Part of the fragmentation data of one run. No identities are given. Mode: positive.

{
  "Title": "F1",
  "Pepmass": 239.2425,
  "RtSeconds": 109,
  "peaks": {"112.0294": 100.0,"127.9835": 22.2,"129.0914": 38.9,"135.1118": 19.4,"153.1257": 48.1,"159.0033": 23.1,"168.9778": 34.3,"170.9082": 22.2,"177.9870": 27.8,"181.0857": 36.1,"182.9115": 40.7,"221.0429": 34.3,"223.1191": 45.4,"223.1785": 50.0}
}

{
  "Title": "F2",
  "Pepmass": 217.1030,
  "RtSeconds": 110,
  "peaks": {"120.0736": 13.1,"144.0747": 35.3,"165.0836": 41.0,"179.1040": 47.5,"183.1028": 36.1,"193.9978": 28.7,"195.0137": 37.7,"199.0758": 28.7,"215.1646": 22.1,"217.1060": 100.0}
}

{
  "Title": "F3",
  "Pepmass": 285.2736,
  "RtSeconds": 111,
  "peaks": {"108.8780": 32.8,"123.0757": 31.2,"143.0993": 40.2,"154.0853": 40.2,"159.1313": 33.6,"178.9176": 40.2,"187.1694": 30.3,"219.2387": 53.3,"222.0680": 33.6,"223.1046": 27.1,"225.1065": 33.6,"225.2200": 41.0,"229.2130": 27.1,"237.0009": 35.3,"263.0011": 28.7,"265.1519": 39.4,"266.2452": 27.9,"267.0479": 32.0,"269.1172": 37.7,"283.2191": 36.9,"283.2807": 37.7,"285.2755": 100.0}
}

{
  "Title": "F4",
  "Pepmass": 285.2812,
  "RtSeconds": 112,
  "peaks": {"92.9071": 45.3,"97.0638": 48.4,"103.0739": 49.5,"125.1310": 49.5,"147.0402": 46.3,"148.9943": 45.3,"149.1328": 40.0,"155.0876": 66.3,"182.0137": 34.7,"193.9867": 37.9,"205.1905": 43.2,"207.1509": 61.0,"229.2100": 28.4,"229.2341": 9.5,"243.2306": 31.6,"253.1475": 56.8,"255.8941": 46.3,"257.2426": 49.5,"269.2805": 42.1,"283.1494": 38.9,"285.2844": 100.0}
}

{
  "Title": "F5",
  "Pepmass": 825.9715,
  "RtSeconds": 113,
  "peaks": {"265.8848": 7.4,"354.0973": 15.5,"381.0005": 17.4,"391.0224": 11.0,"479.0988": 9.4,"504.0192": 11.6,"514.0822": 16.1,"556.8890": 1.6,"558.1508": 13.2,"613.5087": 1.6,"614.0906": 8.7,"618.0375": 13.2,"635.1652": 10.6,"655.2498": 10.0,"693.3873": 2.9,"735.0943": 12.3,"736.0983": 8.4,"737.0652": 9.0,"744.9480": 5.8,"822.0597": 7.4,"823.0532": 11.9,"825.9630": 100.0}
}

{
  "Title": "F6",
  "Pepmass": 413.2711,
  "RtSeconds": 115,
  "peaks": {"123.0690": 70.8,"205.0820": 55.4,"228.1294": 49.2,"231.9813": 70.8,"238.0130": 53.8,"243.1404": 84.6,"261.1612": 78.5,"279.1573": 63.1,"296.1000": 49.2,"301.1419": 38.5,"322.0782": 64.6,"323.0326": 52.3,"323.2401": 72.3,"337.0425": 66.2,"371.9182": 100.0,"388.2840": 36.9,"391.1837": 47.7,"393.1977": 58.5,"395.1972": 38.5,"397.2612": 33.8,"410.3226": 53.8,"411.3525": 72.3}
}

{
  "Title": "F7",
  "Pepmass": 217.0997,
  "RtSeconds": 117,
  "peaks": {"75.9341": 19.3,"116.9687": 19.8,"129.0530": 16.3,"134.0820": 22.3,"143.0683": 21.8,"144.0806": 40.1,"145.0652": 23.8,"145.1014": 23.3,"156.0780": 24.3,"163.9654": 6.9,"170.0581": 18.3,"171.0878": 12.4,"183.1036": 14.4,"193.0066": 16.3,"197.1177": 19.3,"198.9943": 19.8,"199.1291": 19.3,"217.1002": 100.0}
}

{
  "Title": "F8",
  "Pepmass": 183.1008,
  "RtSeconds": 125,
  "peaks": {"95.0060": 7.4,"97.0617": 23.4,"109.1044": 22.3,"110.0294": 21.8,"114.9582": 15.4,"120.9125": 8.5,"121.0701": 26.6,"123.0815": 20.2,"124.0823": 28.7,"137.0915": 27.7,"139.0334": 13.8,"141.9548": 39.4,"142.9564": 18.6,"143.9170": 17.6,"146.9967": 18.1,"153.0532": 22.3,"165.0871": 33.0,"165.1193": 23.9,"170.0583": 20.7,"181.0528": 21.3,"181.0803": 25.0,"183.0991": 100.0}
}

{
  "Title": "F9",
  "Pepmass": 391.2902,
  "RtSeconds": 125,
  "peaks": {"149.0222": 100.0,"150.0285": 25.2,"159.0936": 39.1,"167.0352": 61.7,"193.1227": 49.6,"211.9795": 20.9,"221.0724": 38.3,"242.0709": 25.2,"273.0262": 52.2,"286.1673": 40.0,"305.1929": 21.7,"311.1674": 38.3,"327.0549": 40.0,"330.0962": 35.6,"333.2896": 20.9,"334.9011": 26.1,"344.1830": 42.6,"345.0956": 59.1,"351.0887": 24.4,"352.1935": 44.3,"389.1512": 22.6,"389.3475": 21.7}
}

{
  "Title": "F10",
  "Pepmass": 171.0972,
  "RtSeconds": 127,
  "peaks": {"109.0628": 22.6,"111.0086": 26.3,"125.9851": 21.8,"128.9467": 37.6,"128.9851": 26.3,"130.0066": 39.1,"133.0951": 31.6,"144.0985": 38.4,"151.0345": 25.6,"151.0737": 52.6,"153.0897": 31.6,"159.0283": 44.4,"169.0532": 37.6,"171.0976": 100.0}
}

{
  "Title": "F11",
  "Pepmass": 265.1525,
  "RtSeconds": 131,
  "peaks": {"121.0767": 38.4,"123.0823": 38.4,"132.9712": 45.6,"147.0088": 38.4,"151.1422": 34.4,"152.9731": 8.8,"153.0863": 25.6,"166.0849": 57.6,"167.1279": 13.6,"178.0773": 28.8,"183.0812": 34.4,"187.0422": 36.8,"190.1032": 25.6,"203.0663": 30.4,"204.9738": 20.8,"205.1277": 10.4,"213.0560": 34.4,"221.0340": 24.0,"226.9496": 27.2,"237.0284": 36.8,"247.1322": 39.2,"265.1537": 100.0}
}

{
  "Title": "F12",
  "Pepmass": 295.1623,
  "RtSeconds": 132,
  "peaks": {"108.0468": 34.2,"116.0085": 30.8,"130.0816": 34.2,"132.9047": 38.3,"135.0356": 42.5,"136.0740": 60.8,"140.0374": 39.2,"140.1157": 52.5,"142.1167": 43.3,"157.0818": 39.2,"160.1338": 100.0,"161.1397": 34.2,"181.1528": 37.5,"207.1338": 36.7,"225.0737": 30.8,"242.9762": 31.7,"257.2481": 70.8,"277.1063": 37.5,"277.2223": 33.3,"278.1211": 34.2,"292.1511": 41.7,"293.2416": 42.5}
}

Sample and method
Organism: Homo sapiens
Acquired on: maXis
Study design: Skin swabs from many body sites of two healthy volunteers were analysed by LC-MS/MS to map the molecular composition of the skin surface in 3D. Beauty products used by the subjects and blanks are also included.
Material: skin swab
Method: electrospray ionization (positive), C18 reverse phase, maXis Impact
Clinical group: healthy
Extract: ethanol-water (1:1)
Data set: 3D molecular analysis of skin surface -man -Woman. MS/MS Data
